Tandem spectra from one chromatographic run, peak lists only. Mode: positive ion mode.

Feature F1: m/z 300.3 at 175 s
111.1 3
140.1 7
171.1 4
171.2 3
197.1 4
208.2 4
209.1 5
223.1 3
235.2 5
261.2 4
262.1 3
263.7 5
271.6 4
275.2 3
298.1 4
300.3 100
300.6 4
300.6 5

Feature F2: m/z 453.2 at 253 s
238.9 3
279.1 3
338.7 3
375.0 4
376.6 5
387.2 3
451.3 4
451.5 3
453.2 100
453.4 4

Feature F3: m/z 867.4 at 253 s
109.0 2
323.1 2
387.3 2
401.3 2
437.2 5
453.1 3
453.1 2
453.2 100
454.2 28
455.2 12
455.2 3
456.2 4
636.2 3
771.5 3
778.3 2
794.2 3
806.6 2
813.9 3

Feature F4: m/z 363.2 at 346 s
150.1 7
172.6 8
175.1 7
181.1 6
202.9 7
212.1 6
227.0 8
238.2 7
239.7 8
243.1 7
251.2 6
286.0 8
294.9 6
297.2 10
300.9 7
343.2 10
361.2 10
363.2 100

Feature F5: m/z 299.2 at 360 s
95.0 9
131.2 6
159.6 6
167.9 5
175.1 6
194.2 8
220.0 6
220.9 5
239.2 5
254.0 6
258.0 6
258.3 11
259.3 5
274.9 7
282.3 8
284.3 6
297.2 5
299.2 100

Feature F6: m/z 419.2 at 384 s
178.1 13
179.1 30
189.1 9
193.1 15
194.1 16
195.1 11
207.1 18
219.1 100
247.1 21
273.1 36
274.2 13
285.1 9
287.2 10
331.2 40
332.2 17
385.2 11
419.2 43
419.2 27

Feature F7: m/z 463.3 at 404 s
61.5 10
171.0 8
171.1 7
172.1 10
183.1 9
185.1 8
215.1 7
217.1 7
230.1 8
253.1 8
271.2 8
374.9 7
377.2 7
401.6 9
403.2 9
447.4 9
460.3 10
463.3 100

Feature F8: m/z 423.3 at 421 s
140.1 6
177.1 5
193.1 8
243.1 5
261.1 5
279.2 5
280.2 6
281.2 6
307.2 42
308.2 24
309.2 23
310.2 8
315.1 5
351.6 5
389.1 5
421.2 6
421.3 5
423.3 100

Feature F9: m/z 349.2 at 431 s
143.1 6
188.1 4
197.1 5
214.1 5
215.6 5
218.1 5
220.1 8
221.2 5
231.1 5
235.1 13
261.1 13
278.1 5
286.1 4
301.2 6
307.0 4
347.2 8
349.2 100
349.3 4

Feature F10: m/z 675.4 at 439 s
215.1 9
243.6 11
270.8 11
281.2 10
342.2 13
343.2 15
345.2 10
349.2 100
350.2 33
353.2 10
359.2 11
360.2 10
362.2 10
370.2 9
377.2 10
430.9 9
479.2 15
594.8 11

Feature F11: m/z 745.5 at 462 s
107.0 6
178.1 7
213.1 6
219.1 16
220.1 7
227.0 7
234.1 6
247.1 6
259.1 38
299.2 11
367.2 16
383.2 6
384.2 6
385.2 100
386.2 25
387.2 8
401.2 7
745.5 6

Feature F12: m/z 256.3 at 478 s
101.0 3
102.1 3
110.5 3
121.1 2
156.1 3
185.1 3
202.6 2
208.1 2
215.9 2
217.9 3
229.5 3
237.2 2
237.2 3
247.0 3
256.0 2
256.1 2
256.1 2
256.3 100

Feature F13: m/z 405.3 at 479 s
137.1 7
206.9 7
224.0 7
237.1 7
257.2 7
272.1 7
277.1 9
296.1 8
330.9 9
343.2 7
350.2 10
359.2 8
360.9 8
402.2 7
402.3 8
403.2 10
403.3 7
405.3 100

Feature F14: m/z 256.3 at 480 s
94.0 4
116.1 4
130.2 4
131.1 3
145.4 3
152.1 4
179.0 4
182.1 4
183.9 5
188.0 3
231.1 4
232.0 3
235.6 4
237.2 3
238.2 6
238.3 3
256.3 100

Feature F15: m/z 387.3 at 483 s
181.1 9
217.1 30
218.1 17
219.1 10
221.1 24
257.2 15
258.2 100
259.2 19
260.2 12
261.1 19
275.2 10
299.2 91
300.2 25
301.2 21
369.2 32
370.2 9
385.2 9
387.3 74

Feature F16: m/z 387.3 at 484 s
181.1 11
217.1 53
218.1 15
257.1 8
258.2 95
259.2 19
260.2 9
261.1 18
269.2 6
272.2 7
275.2 9
298.1 7
299.2 95
300.2 14
301.2 10
369.2 19
370.2 9
387.2 100

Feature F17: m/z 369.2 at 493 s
105.1 1
147.1 2
152.5 2
169.1 1
178.2 2
187.1 2
192.0 2
258.3 2
285.2 2
285.2 2
287.2 2
299.2 2
367.2 2
369.1 2
369.1 2
369.2 100
369.4 2
369.4 2

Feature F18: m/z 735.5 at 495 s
183.1 9
220.1 10
227.2 7
256.9 9
289.5 8
345.2 9
369.2 100
370.2 43
371.3 19
373.2 7
387.3 11
389.3 16
417.2 8
475.2 10
509.3 7
622.0 9
665.9 7
735.5 38

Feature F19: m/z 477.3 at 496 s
171.0 7
223.1 9
236.0 7
282.9 8
285.2 8
287.0 7
292.2 9
302.0 9
313.3 7
339.0 7
347.2 8
362.2 6
411.2 8
417.2 48
418.2 24
419.2 7
477.1 6
477.3 100

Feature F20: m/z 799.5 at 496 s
227.0 8
249.1 8
266.9 7
269.0 7
298.4 6
313.2 9
342.9 6
345.2 100
346.3 29
347.3 10
348.3 13
387.3 7
417.2 10
425.3 8
476.4 7
477.3 7
799.4 7
799.5 11

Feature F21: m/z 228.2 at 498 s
85.0 8
95.1 7
131.0 7
146.0 7
154.2 6
176.1 7
177.1 6
179.1 7
182.0 7
184.9 9
187.0 8
194.1 7
203.6 8
205.6 7
210.2 6
212.6 7
224.7 7
228.2 100

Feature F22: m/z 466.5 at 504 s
105.1 6
129.0 6
131.1 6
171.1 6
217.1 8
240.9 8
243.3 7
262.9 8
268.2 9
300.2 6
301.2 6
330.9 7
352.1 6
353.3 6
362.9 6
416.4 7
466.5 100
466.9 6

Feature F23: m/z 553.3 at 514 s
159.0 7
189.2 6
197.1 5
201.0 5
231.1 5
281.2 5
346.8 6
352.2 5
419.2 13
420.9 6
428.9 5
440.9 5
470.0 7
475.8 6
486.9 7
510.5 6
553.2 5
553.3 100

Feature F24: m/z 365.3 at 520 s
110.1 6
123.0 8
135.1 7
146.0 6
151.1 10
159.0 9
177.1 14
178.1 7
180.1 7
227.0 18
235.1 100
236.1 18
294.2 6
306.2 7
347.3 15
355.8 8
363.2 7
365.3 96

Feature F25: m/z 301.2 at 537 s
53.3 5
96.1 3
98.1 3
130.1 3
138.1 3
147.1 3
150.1 3
188.2 3
239.2 3
240.2 7
257.2 9
258.3 19
275.3 5
276.3 5
299.2 4
301.1 6
301.2 5
301.2 100

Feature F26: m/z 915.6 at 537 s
97.1 8
229.1 17
245.1 9
295.1 19
296.1 9
301.2 10
327.2 9
327.2 10
344.2 8
379.2 10
380.2 9
447.3 12
529.3 8
531.3 10
597.3 8
598.4 9
913.5 10
915.6 100

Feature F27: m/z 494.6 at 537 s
161.1 6
205.0 5
242.2 5
242.2 10
242.3 9
264.9 5
283.2 5
326.2 6
358.1 5
389.3 7
419.2 5
428.3 5
444.3 5
457.3 5
461.3 7
477.4 4
492.6 11
494.6 100

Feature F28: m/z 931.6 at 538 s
205.1 7
229.1 8
257.2 6
295.1 11
314.2 6
325.2 5
327.2 13
329.2 8
357.2 6
363.2 13
379.2 5
380.2 6
391.3 9
439.3 6
464.3 7
564.3 7
929.5 5
931.6 100

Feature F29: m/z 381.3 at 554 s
157.6 4
177.1 3
186.1 4
200.7 3
203.2 5
211.0 3
268.9 4
277.9 3
284.4 4
313.2 3
323.3 3
341.2 4
358.2 5
359.2 3
381.2 3
381.2 4
381.3 100
381.5 4

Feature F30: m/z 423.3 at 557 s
147.1 4
156.1 5
163.1 5
203.0 3
216.9 3
218.9 5
288.9 12
309.3 3
331.2 3
354.2 4
355.2 4
362.8 4
393.4 3
393.9 3
406.9 4
409.0 4
421.2 3
423.3 100

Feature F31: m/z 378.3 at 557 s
137.1 36
145.9 27
181.1 27
227.0 27
301.1 24
323.2 28
339.2 34
340.3 31
341.3 38
378.3 100
378.4 33

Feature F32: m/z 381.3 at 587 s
93.5 6
93.9 7
139.2 7
157.0 7
159.0 7
169.0 11
174.9 7
226.1 7
227.0 7
244.0 11
277.5 7
315.2 7
340.1 10
340.9 7
344.8 7
364.3 11
379.2 9
381.3 100

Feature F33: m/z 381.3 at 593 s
108.0 6
115.0 7
175.2 7
203.2 7
210.1 8
226.9 6
243.9 7
299.3 6
348.3 11
353.4 7
364.3 6
379.3 21
379.4 6
381.1 7
381.2 6
381.3 100
381.4 5

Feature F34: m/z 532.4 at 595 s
133.1 6
172.9 4
226.9 8
232.6 5
329.2 4
364.2 4
397.2 4
417.2 4
465.2 18
466.2 7
487.3 5
511.5 4
521.2 5
529.4 7
529.9 6
530.4 4
530.4 5
532.4 100

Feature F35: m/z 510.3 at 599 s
58.8 7
226.9 7
253.1 9
254.3 9
257.3 8
310.9 8
373.2 8
397.2 7
398.2 9
439.2 7
464.5 7
499.4 7
499.9 9
508.6 67
510.0 13
510.3 100
510.5 9
510.7 8

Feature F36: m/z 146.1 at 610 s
45.4 6
51.7 7
57.6 6
58.0 7
60.0 6
61.1 6
69.3 7
100.1 37
102.4 7
104.0 67
105.0 6
106.0 28
107.0 7
122.0 82
124.0 73
132.0 75
134.0 29
146.1 100

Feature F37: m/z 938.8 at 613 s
159.0 9
227.0 14
288.9 4
298.3 4
362.9 5
414.3 6
462.8 5
464.3 5
466.5 100
467.5 44
468.5 7
473.3 4
547.3 6
547.3 4
663.4 5
704.9 5
883.9 5
938.9 7

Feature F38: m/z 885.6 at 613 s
138.8 7
227.0 20
362.9 12
395.2 7
410.5 12
413.3 30
414.3 13
414.3 13
430.9 10
478.8 8
480.6 10
494.6 25
495.3 100
495.6 17
496.3 45
497.3 14
882.8 8
883.6 12

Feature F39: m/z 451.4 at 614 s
157.0 7
203.1 9
227.0 7
228.2 7
229.0 6
233.1 8
270.3 6
349.2 6
381.3 13
407.4 7
413.3 36
451.4 100

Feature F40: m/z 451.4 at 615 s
103.1 3
112.1 3
184.9 3
201.0 3
227.0 5
228.2 2
285.2 4
327.3 4
372.8 3
381.3 5
382.3 3
413.3 10
429.2 3
448.4 3
451.2 3
451.3 3
451.4 100
451.7 4

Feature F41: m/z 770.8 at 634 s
157.8 9
159.0 32
184.9 10
195.0 9
227.0 100
236.9 9
243.9 8
362.9 14
375.2 9
430.9 27
431.9 8
496.1 8
498.9 20
541.8 8
566.9 25
618.7 8
732.7 9
768.7 8

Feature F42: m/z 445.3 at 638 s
159.0 16
189.0 10
200.9 7
226.5 7
227.0 17
260.9 8
311.9 9
332.8 8
351.2 8
362.9 8
364.9 7
377.4 10
422.3 8
442.3 8
443.3 9
445.1 10
445.3 100
445.4 10

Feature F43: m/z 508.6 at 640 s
184.1 8
188.6 10
226.9 9
256.3 9
260.8 9
260.9 10
275.8 10
281.9 9
302.2 8
316.9 9
318.8 8
321.9 9
371.2 15
440.2 9
471.8 8
506.3 12
506.6 11
508.6 100

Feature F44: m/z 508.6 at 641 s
145.8 7
227.0 16
242.9 8
256.3 7
256.3 8
270.3 7
284.8 9
310.8 6
352.8 8
375.3 7
397.2 7
420.2 6
442.9 7
453.8 7
464.5 8
468.4 7
506.6 7
508.6 100

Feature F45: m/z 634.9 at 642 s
159.0 25
183.1 9
227.0 87
260.1 7
294.9 14
362.9 100
398.4 7
430.9 47
432.9 8
498.9 16
566.9 11
591.3 10
600.4 8
631.5 8
632.4 9
632.9 9
634.7 11
634.9 8

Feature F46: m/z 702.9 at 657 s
159.0 45
185.3 9
218.1 8
227.0 100
228.0 7
243.9 8
278.9 8
362.9 49
364.0 8
430.9 98
431.9 9
432.9 11
498.9 26
500.9 10
566.9 22
604.4 8
702.9 8
702.9 10

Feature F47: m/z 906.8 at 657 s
159.0 15
227.0 100
362.9 32
430.9 15
441.3 22
442.3 24
498.9 19
515.2 18
566.9 14
575.3 12
634.9 29
661.3 12
662.3 20
702.9 14
770.9 25
838.8 12
903.6 22
904.6 21

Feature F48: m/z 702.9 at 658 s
159.0 25
227.0 52
242.9 6
294.9 11
320.9 7
362.9 35
430.9 100
431.0 7
431.9 12
498.9 30
499.9 7
566.9 11
567.9 7
634.9 10
669.4 5
700.7 8
702.9 6
703.0 7

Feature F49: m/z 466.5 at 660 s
159.0 3
194.3 3
221.1 2
227.0 11
229.1 2
240.3 3
241.3 2
261.9 2
263.1 2
277.1 3
353.8 3
362.9 5
390.3 2
430.3 3
464.5 2
464.5 2
466.3 3
466.5 100

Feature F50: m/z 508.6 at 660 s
129.0 5
159.0 6
238.9 6
254.9 5
258.3 5
284.3 5
306.9 8
307.9 5
373.2 5
441.3 9
442.3 5
444.3 5
444.9 6
453.8 6
506.6 9
508.3 5
508.6 100
508.8 5

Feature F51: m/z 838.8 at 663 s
159.0 7
223.3 7
227.0 100
228.0 7
362.9 15
431.9 7
438.2 7
481.6 7
498.9 8
502.0 7
566.9 26
634.9 19
658.9 7
662.8 7
691.7 7
702.8 7
702.9 38
703.8 9

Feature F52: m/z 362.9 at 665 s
91.0 6
112.1 5
116.3 6
158.8 7
159.0 100
160.0 6
227.0 80
228.0 7
229.0 5
248.1 6
252.9 6
286.3 5
305.2 7
360.3 5
361.2 5
361.3 5
363.2 5
363.3 7

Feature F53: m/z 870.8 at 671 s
159.0 10
176.0 10
227.0 100
257.0 10
258.9 10
300.9 10
362.9 18
393.2 10
420.9 12
430.9 11
455.3 10
494.6 18
498.9 19
566.9 17
593.3 17
614.5 10
702.9 12
710.8 11

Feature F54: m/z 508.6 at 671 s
159.0 5
175.0 6
227.0 5
242.3 5
270.3 5
315.1 5
321.9 8
414.8 5
441.3 8
442.3 5
442.9 9
456.8 5
492.5 5
506.4 6
506.6 10
508.3 5
508.5 9
508.6 100

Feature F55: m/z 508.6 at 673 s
97.1 6
108.0 7
159.1 6
227.0 9
249.0 7
256.1 6
256.3 16
270.3 5
271.8 6
308.9 6
365.0 6
371.2 6
381.8 6
465.1 6
496.4 6
505.3 7
506.6 10
508.6 100

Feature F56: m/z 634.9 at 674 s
159.0 27
163.0 6
227.0 100
229.0 6
247.8 7
294.9 13
362.9 90
363.9 8
396.6 7
430.9 76
432.9 11
438.8 6
498.5 6
498.9 42
566.9 16
570.9 7
631.4 10
635.2 6

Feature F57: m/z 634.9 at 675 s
159.0 34
227.0 77
249.9 7
266.0 6
294.9 17
295.9 8
359.2 7
362.9 100
363.9 10
430.9 88
431.9 6
432.9 8
436.9 7
493.7 7
498.9 20
566.9 12
632.4 8
635.2 6

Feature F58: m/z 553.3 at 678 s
108.0 3
227.0 7
352.9 3
362.9 4
406.9 3
430.9 3
441.2 9
442.2 4
497.3 100
498.3 44
499.3 11
500.3 4
515.3 5
550.6 4
551.3 3
551.4 4
551.6 4
553.3 3

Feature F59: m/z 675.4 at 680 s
148.1 10
157.1 8
176.0 9
185.9 9
201.0 14
204.1 11
226.9 15
362.9 11
419.2 12
420.9 8
494.8 8
495.2 8
517.4 7
642.9 9
672.4 9
672.4 10
673.6 8
675.4 100

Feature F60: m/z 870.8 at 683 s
94.6 9
226.9 100
277.1 9
295.0 11
336.9 9
420.9 10
421.0 12
430.9 15
438.5 12
494.4 10
524.8 12
566.9 20
583.9 9
634.9 11
702.9 10
765.8 10
842.8 10
867.6 10

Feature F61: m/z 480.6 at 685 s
108.0 3
176.0 3
200.2 4
227.0 3
228.3 2
242.3 3
275.5 3
381.3 2
407.7 2
413.2 2
430.9 3
440.4 3
441.3 6
445.8 3
477.3 2
478.2 2
480.5 6
480.5 100

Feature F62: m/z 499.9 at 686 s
149.7 7
159.0 14
227.0 100
230.9 6
294.9 16
294.9 10
299.0 6
320.9 9
330.1 7
362.9 24
363.0 8
368.3 7
388.8 9
397.1 7
430.9 11
496.6 20
497.6 7
497.6 15

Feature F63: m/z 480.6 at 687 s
159.0 3
212.2 3
227.0 3
242.3 3
243.9 3
254.3 3
257.3 3
305.1 3
345.0 3
369.2 3
381.3 3
436.3 4
441.3 5
448.1 3
458.0 3
477.3 3
478.7 3
480.5 100

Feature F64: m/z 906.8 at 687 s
159.0 39
227.0 100
430.9 31
498.9 15
537.2 27
537.3 17
538.3 19
565.3 18
566.2 33
566.9 28
606.3 15
625.3 21
634.9 31
702.9 47
770.9 26
903.6 21
904.6 39
906.7 14

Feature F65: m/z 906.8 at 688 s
159.0 16
227.0 100
362.9 31
430.9 23
519.3 21
537.2 15
538.3 28
565.2 28
566.9 23
581.3 15
608.3 15
625.3 23
626.3 20
702.9 18
770.9 15
903.6 29
904.6 42
906.6 17

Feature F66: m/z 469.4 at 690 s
131.0 4
159.0 4
201.0 3
227.0 5
267.0 3
270.3 3
320.9 4
361.0 3
377.7 3
466.3 3
466.5 48
467.3 3
467.4 3
467.5 27
467.8 6
469.2 3
469.4 100
469.4 5

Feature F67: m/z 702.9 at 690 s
81.4 7
141.0 8
146.1 8
159.0 53
227.0 100
294.9 8
352.9 7
358.0 8
362.9 18
363.1 8
366.9 7
430.9 92
498.9 14
566.9 9
569.4 7
635.9 8
636.9 8
664.4 7

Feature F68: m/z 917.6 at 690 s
159.0 18
227.0 17
469.4 100
470.4 35
471.4 19
472.4 13
492.2 14
494.6 15
504.3 14
565.2 18
579.3 30
580.3 17
607.3 22
634.9 13
639.3 24
640.3 26
645.3 21
917.6 50

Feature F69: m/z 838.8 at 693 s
152.3 9
159.0 31
227.0 100
228.0 13
242.6 7
243.9 10
294.9 17
362.9 13
389.2 8
430.9 23
498.9 23
519.9 7
566.9 58
567.9 9
634.9 15
702.9 36
768.5 11
770.9 27

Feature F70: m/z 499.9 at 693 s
46.1 5
159.0 14
160.0 5
184.9 10
227.0 100
228.0 7
239.0 5
294.9 8
362.9 22
363.9 5
364.9 5
430.9 8
431.0 5
457.4 5
496.6 20
496.7 5
497.3 5
497.6 16

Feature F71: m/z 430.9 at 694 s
86.7 6
137.2 9
159.0 31
160.0 7
177.0 7
184.9 6
227.0 100
227.1 6
228.0 12
252.9 7
266.0 6
294.9 6
311.3 6
362.9 11
391.9 6
428.2 6
429.4 8
431.3 8

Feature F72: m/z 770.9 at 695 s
159.0 21
199.0 7
227.0 100
227.0 8
228.0 12
235.1 7
298.9 7
354.2 7
362.9 25
364.9 8
381.3 8
430.9 47
498.9 40
499.9 9
500.9 9
566.9 32
702.9 13
767.5 19

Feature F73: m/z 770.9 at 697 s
159.0 26
199.0 11
227.0 100
228.0 6
231.1 7
362.9 28
387.3 7
430.9 43
431.9 7
456.9 6
471.1 7
498.9 40
566.8 8
566.9 16
634.9 17
702.8 7
702.9 11
770.9 9

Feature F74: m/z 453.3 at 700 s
98.7 3
166.1 4
187.0 60
187.1 4
188.0 5
189.0 4
205.0 3
224.9 4
227.0 5
256.3 4
385.3 5
387.2 3
400.7 3
413.3 4
427.8 4
451.2 3
453.3 100
453.5 14

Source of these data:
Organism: Cyanobacteria
Instrument: maXis
Preparation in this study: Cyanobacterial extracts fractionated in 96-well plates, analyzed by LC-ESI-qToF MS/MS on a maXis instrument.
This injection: method: LC-ESI-qToF MS/MS, maXis
Dataset: Cyanobacteria
